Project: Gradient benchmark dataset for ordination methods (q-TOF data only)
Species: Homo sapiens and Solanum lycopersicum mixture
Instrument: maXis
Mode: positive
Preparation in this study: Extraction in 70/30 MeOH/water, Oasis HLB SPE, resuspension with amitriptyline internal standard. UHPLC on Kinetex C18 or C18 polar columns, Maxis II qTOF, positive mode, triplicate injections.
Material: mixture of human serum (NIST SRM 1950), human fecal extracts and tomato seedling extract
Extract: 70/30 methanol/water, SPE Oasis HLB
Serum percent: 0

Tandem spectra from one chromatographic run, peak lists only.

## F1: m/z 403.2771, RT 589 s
strong (>30%): 403.280
medium (5-30%): 113.058 120.082
weak (<5%): 115.962 125.024 162.102 177.088 221.188 262.119 321.275

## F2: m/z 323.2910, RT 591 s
strong (>30%): 95.048 113.058
medium (5-30%): 81.070 91.052 95.083 97.100 107.080 109.100 114.061 117.068 123.105 131.081 139.073
weak (<5%): 93.068 94.066 96.055 124.117 137.133 153.048 163.035 167.101 263.243

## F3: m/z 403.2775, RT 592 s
strong (>30%): 137.058 403.281
medium (5-30%): 113.058 125.020 138.061 163.074 177.089 191.106
weak (<5%): 91.052 93.069 95.048 95.086 107.050 107.089 109.064 120.082 135.113 147.119 149.097 167.109 173.135 176.078 178.093 239.200 287.951 301.253 343.262 393.982

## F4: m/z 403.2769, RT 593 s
strong (>30%): 137.059 177.090
medium (5-30%): 109.063 138.061 163.074 191.106 403.280
weak (<5%): 113.059 135.079 149.097 151.074 178.093

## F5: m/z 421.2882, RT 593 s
strong (>30%): 136.039 137.058 138.065 152.034 177.090 400.330 401.335
medium (5-30%): 108.045 144.078 154.049 175.074 178.093 204.064 218.080 232.094 233.098 250.103 264.119 274.141 288.158 313.198 331.218 400.279 401.277 402.336 418.291 419.296 421.287

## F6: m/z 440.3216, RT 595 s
strong (>30%): 440.325
medium (5-30%): 158.032 305.279
weak (<5%): 107.088 132.996 137.059 139.113 151.073 159.038 159.122 160.048 165.087 189.004 193.016 193.091 199.072 200.083 205.016 209.079 217.123 241.118 303.266 305.230 306.282 382.290 422.308 425.306 438.208

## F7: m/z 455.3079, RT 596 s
strong (>30%): 173.020
medium (5-30%): 85.026 165.090 174.023 455.314
weak (<5%): 109.100 175.033 193.080 205.120 436.283 437.296

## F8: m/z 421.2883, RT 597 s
strong (>30%): 136.038 152.032 421.291
medium (5-30%): 93.070 108.042 110.058 121.099 134.022 137.041 137.059 138.062 150.066 154.049 155.051 177.091 180.029 191.106 204.066 218.079 232.096 233.101 246.110 264.121 313.207 331.215 400.283 401.335 418.289

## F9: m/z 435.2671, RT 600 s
strong (>30%): 375.244 435.271
medium (5-30%): 94.073 95.084 109.099 121.101 123.116 135.117 136.038 148.085 173.131 185.011 192.106 229.043 254.039 376.259 418.292

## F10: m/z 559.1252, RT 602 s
strong (>30%): 559.130
medium (5-30%): 357.067
weak (<5%): 137.056 179.065 209.026 223.063 224.061 225.053 226.059 227.043 268.992 283.016 285.017 286.007 287.004 299.060 300.062 301.056 302.061 303.054 337.237 355.074 356.078 358.072 373.090 431.092 543.417 557.371

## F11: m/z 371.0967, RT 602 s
strong (>30%): 266.998 268.978 285.009 299.062
medium (5-30%): 149.045 167.055 169.035 225.042 250.966 267.999 269.976 281.049 283.026 284.028 286.012 287.004 300.058 301.055 303.017 355.070
weak (<5%): 81.068 95.082 109.096 145.099 178.035 226.041 258.104 304.019

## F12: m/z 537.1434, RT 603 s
strong (>30%): 223.062 225.042 266.999 285.010 299.060 300.062 355.068
medium (5-30%): 149.043 167.057 207.038 215.971 224.059 226.048 227.038 267.996 281.049 286.009 287.003 301.058 303.016 326.032 341.024 356.069 357.064 371.103 535.261 535.396
weak (<5%): 282.279
